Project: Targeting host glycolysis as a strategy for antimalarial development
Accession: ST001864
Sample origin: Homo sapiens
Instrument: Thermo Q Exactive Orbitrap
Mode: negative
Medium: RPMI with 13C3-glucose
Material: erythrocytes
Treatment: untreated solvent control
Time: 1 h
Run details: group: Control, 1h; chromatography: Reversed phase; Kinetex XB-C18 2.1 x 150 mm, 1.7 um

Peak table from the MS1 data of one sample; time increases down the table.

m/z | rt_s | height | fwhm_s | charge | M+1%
173.056 | 6 | 8.6e3 | 17 | - | -
131.008 | 6 | 8.0e3 | 4 | - | -
143.008 | 7 | 6.1e3 | 8 | - | -
134.060 | 8 | 6.2e3 | 6 | - | -
80.000 | 9 | 6.8e3 | 8 | - | -
175.071 | 9 | 6.6e3 | 10 | - | -
168.077 | 9 | 7.7e3 | 9 | - | -
177.058 | 9 | 6.9e3 | 6 | - | -
123.030 | 9 | 5.6e3 | 10 | - | -
434.266 | 11 | 6.6e3 | 13 | - | -
160.060 | 12 | 7.0e3 | 4 | - | -
139.022 | 12 | 6.5e3 | 6 | - | -
223.028 | 12 | 6.4e3 | 9 | - | -
130.058 | 13 | 6.4e3 | 8 | - | -
219.007 | 13 | 8.0e3 | 6 | - | -
141.054 | 13 | 7.8e3 | 21 | - | -
63.991 | 14 | 7.0e3 | 8 | - | -
171.065 | 14 | 6.6e3 | 4 | - | -
189.077 | 14 | 6.5e3 | 6 | - | -
118.968 | 14 | 5.9e3 | 14 | - | -
168.029 | 15 | 8.5e3 | 13 | - | -
116.931 | 15 | 7.6e3 | 10 | - | -
125.023 | 15 | 7.0e3 | 5 | - | -
138.038 | 15 | 6.6e3 | 31 | - | -
123.044 | 15 | 6.6e3 | 6 | - | -
180.065 | 17 | 7.2e3 | 5 | - | -
172.097 | 17 | 6.7e3 | 10 | - | -
184.035 | 17 | 6.0e3 | 5 | - | -
90.922 | 17 | 8.3e3 | 29 | - | -
173.046 | 17 | 6.5e3 | 4 | - | -
426.022 | 17 | 6.1e3 | 9 | - | -
80.000 | 18 | 8.6e3 | 12 | - | -
143.008 | 18 | 8.2e3 | 5 | - | -
76.002 | 19 | 5.7e3 | 8 | - | -
94.039 | 20 | 7.7e3 | 23 | - | -
193.061 | 20 | 6.1e3 | 10 | - | -
77.012 | 22 | 6.7e3 | 16 | - | -
264.160 | 23 | 6.8e3 | 21 | - | -
134.938 | 23 | 5.8e3 | 5 | - | -
125.023 | 24 | 8.3e3 | 5 | - | -
63.991 | 24 | 7.7e3 | 12 | - | -
178.050 | 24 | 8.3e3 | 13 | - | -
168.077 | 24 | 7.7e3 | 11 | - | -
235.961 | 24 | 7.4e3 | 8 | - | -
123.044 | 24 | 7.0e3 | 9 | - | -
198.051 | 24 | 6.5e3 | 5 | - | -
159.065 | 24 | 6.4e3 | 5 | - | -
74.031 | 25 | 6.8e3 | 3 | - | -
142.013 | 29 | 8.6e3 | 35 | - | -
116.919 | 29 | 7.5e3 | 7 | - | -
141.010 | 29 | 7.0e3 | 4 | - | -
139.022 | 29 | 6.9e3 | 11 | - | -
218.958 | 30 | 7.8e3 | 9 | - | -
305.023 | 30 | 7.6e3 | 16 | - | -
125.927 | 30 | 7.5e3 | 22 | - | -
115.001 | 30 | 5.9e3 | 5 | - | -
217.853 | 30 | 5.7e3 | 5 | - | -
171.065 | 31 | 7.8e3 | 9 | - | -
86.000 | 31 | 6.5e3 | 5 | - | -
209.067 | 31 | 6.4e3 | 16 | - | -
185.056 | 31 | 6.4e3 | 9 | - | -
210.060 | 31 | 8.5e3 | 37 | - | -
157.097 | 31 | 8.3e3 | 40 | - | -
118.931 | 31 | 8.1e3 | 6 | - | -
130.058 | 31 | 7.8e3 | 20 | - | -
240.076 | 31 | 7.1e3 | 20 | - | -
168.029 | 31 | 6.3e3 | 5 | - | -
140.081 | 31 | 5.9e3 | 5 | - | -
73.039 | 31 | 5.9e3 | 5 | - | -
101.006 | 32 | 8.2e3 | 15 | - | -
69.009 | 32 | 7.8e3 | 13 | - | -
148.039 | 32 | 7.6e3 | 60 | - | -
118.049 | 32 | 7.6e3 | 15 | - | -
123.038 | 32 | 7.3e3 | 13 | - | -
143.020 | 33 | 8.2e3 | 55 | - | -
125.023 | 33 | 7.9e3 | 22 | - | -
157.010 | 33 | 7.8e3 | 11 | - | -
177.058 | 33 | 7.8e3 | 29 | - | -
131.008 | 33 | 7.5e3 | 23 | - | -
241.074 | 34 | 7.5e3 | 13 | - | -
318.974 | 34 | 6.9e3 | 11 | - | -
103.029 | 34 | 6.8e3 | 9 | - | -
106.917 | 35 | 7.9e3 | 17 | - | -
434.266 | 35 | 7.8e3 | 24 | - | -
175.995 | 35 | 7.6e3 | 13 | - | -
154.995 | 35 | 7.3e3 | 8 | - | -
98.020 | 35 | 4.1e3 | 8 | - | -
123.044 | 35 | 7.2e3 | 6 | - | -
160.060 | 35 | 5.8e3 | 5 | - | -
173.055 | 36 | 7.2e3 | 12 | - | -
211.133 | 36 | 7.1e3 | 18 | - | -
198.051 | 36 | 6.5e3 | 15 | - | -
88.010 | 36 | 6.5e3 | 6 | - | -
60.987 | 38 | 8.8e3 | 12 | - | -
195.076 | 39 | 8.5e3 | 55 | - | -
77.012 | 39 | 6.6e3 | 6 | - | -
80.012 | 39 | 5.9e3 | 6 | - | -
69.009 | 39 | 5.1e3 | 8 | - | -
225.087 | 39 | 8.8e3 | 23 | - | -
116.931 | 39 | 7.4e3 | 6 | - | -
73.039 | 39 | 7.1e3 | 5 | - | -
165.029 | 39 | 6.9e3 | 5 | - | -
267.065 | 39 | 6.9e3 | 3 | - | -
238.912 | 39 | 6.3e3 | 7 | - | -
188.971 | 40 | 7.5e3 | 6 | - | -
96.031 | 41 | 8.7e3 | 44 | - | -
213.149 | 41 | 8.6e3 | 9 | - | -
129.065 | 42 | 8.2e3 | 28 | - | -
167.081 | 42 | 7.4e3 | 17 | - | -
162.102 | 42 | 5.9e3 | 9 | - | -
170.027 | 42 | 8.6e3 | 5 | - | -
235.961 | 42 | 8.2e3 | 13 | - | -
159.065 | 42 | 7.5e3 | 20 | - | -
80.000 | 42 | 7.3e3 | 29 | - | -
131.008 | 42 | 7.2e3 | 5 | - | -
141.054 | 42 | 6.8e3 | 7 | - | -
123.030 | 42 | 6.6e3 | 13 | - | -
149.023 | 43 | 7.9e3 | 15 | - | -
183.004 | 43 | 7.5e3 | 6 | - | -
116.049 | 44 | 7.8e3 | 9 | - | -
94.039 | 44 | 7.5e3 | 5 | - | -
318.974 | 45 | 7.2e3 | 8 | - | -
61.988 | 45 | 7.0e3 | 9 | - | -
171.047 | 45 | 8.3e3 | 26 | - | -
116.919 | 45 | 7.7e3 | 16 | - | -
338.060 | 45 | 6.6e3 | 7 | - | -
111.007 | 46 | 8.6e3 | 26 | - | -
173.056 | 46 | 8.4e3 | 10 | - | -
193.061 | 46 | 8.2e3 | 16 | - | -
168.077 | 46 | 7.7e3 | 20 | - | -
192.077 | 46 | 7.1e3 | 8 | - | -
237.973 | 47 | 7.9e3 | 6 | - | -
164.034 | 48 | 8.7e3 | 24 | - | -
118.931 | 48 | 7.8e3 | 30 | - | -
143.081 | 48 | 7.3e3 | 32 | - | -
142.995 | 48 | 7.1e3 | 10 | - | -
223.028 | 48 | 7.0e3 | 16 | - | -
77.011 | 48 | 6.4e3 | 6 | - | -
238.974 | 48 | 5.7e3 | 12 | - | -
172.957 | 49 | 8.2e3 | 19 | - | -
183.138 | 49 | 8.0e3 | 14 | - | -
195.051 | 49 | 7.6e3 | 6 | - | -
74.031 | 49 | 6.7e3 | 15 | - | -
69.009 | 49 | 6.2e3 | 5 | - | -
88.010 | 49 | 5.9e3 | 7 | - | -
101.006 | 49 | 8.1e3 | 9 | - | -
173.046 | 49 | 7.9e3 | 8 | - | -
83.049 | 49 | 7.2e3 | 12 | - | -
91.930 | 49 | 6.8e3 | 17 | - | -
118.049 | 50 | 7.4e3 | 17 | - | -
75.026 | 50 | 7.4e3 | 15 | - | -
118.968 | 50 | 7.2e3 | 12 | - | -
123.044 | 51 | 7.5e3 | 13 | - | -
186.051 | 51 | 6.9e3 | 5 | - | -
131.008 | 51 | 6.6e3 | 18 | - | -
180.065 | 51 | 6.3e3 | 9 | - | -
115.001 | 51 | 6.2e3 | 5 | - | -
159.014 | 52 | 8.6e3 | 16 | - | -
121.050 | 52 | 8.5e3 | 15 | - | -
69.009 | 52 | 7.7e3 | 5 | - | -
89.924 | 52 | 7.7e3 | 9 | - | -
218.958 | 52 | 7.1e3 | 8 | - | -
154.995 | 52 | 8.5e3 | 26 | - | -
307.080 | 52 | 8.4e3 | 17 | - | -
130.058 | 52 | 7.2e3 | 7 | - | -
219.175 | 52 | 6.9e3 | 4 | - | -
264.160 | 53 | 8.5e3 | 9 | - | -
125.927 | 53 | 7.1e3 | 13 | - | -
130.094 | 54 | 8.9e3 | 35 | - | -
106.917 | 55 | 7.2e3 | 7 | - | -
170.027 | 56 | 7.4e3 | 8 | - | -
171.047 | 56 | 7.0e3 | 4 | - | -
222.120 | 56 | 8.8e3 | 22 | - | -
235.961 | 56 | 8.8e3 | 12 | - | -
157.097 | 56 | 8.5e3 | 9 | - | -
183.004 | 56 | 8.4e3 | 12 | - | -
164.034 | 56 | 8.2e3 | 11 | - | -
99.055 | 56 | 7.1e3 | 8 | - | -
207.105 | 57 | 8.8e3 | 20 | - | -
210.921 | 57 | 8.2e3 | 12 | - | -
86.000 | 57 | 7.4e3 | 4 | - | -
434.265 | 57 | 7.2e3 | 5 | - | -
124.002 | 57 | 6.5e3 | 10 | - | -
192.077 | 58 | 6.4e3 | 11 | - | -
200.173 | 59 | 8.5e3 | 19 | - | -
168.065 | 59 | 8.1e3 | 12 | - | -
171.065 | 59 | 7.7e3 | 13 | - | -
209.057 | 59 | 7.5e3 | 9 | - | -
61.988 | 59 | 7.2e3 | 8 | - | -
163.039 | 59 | 6.6e3 | 9 | - | -
94.039 | 60 | 8.8e3 | 15 | - | -
77.012 | 60 | 8.5e3 | 8 | - | -
223.028 | 60 | 8.1e3 | 12 | - | -
106.917 | 60 | 7.4e3 | 5 | - | -
173.056 | 60 | 7.2e3 | 7 | - | -
169.122 | 61 | 8.4e3 | 39 | - | -
275.966 | 61 | 7.1e3 | 12 | - | -
121.050 | 61 | 7.0e3 | 6 | - | -
172.957 | 61 | 6.8e3 | 5 | - | -
131.089 | 61 | 6.6e3 | 9 | - | -
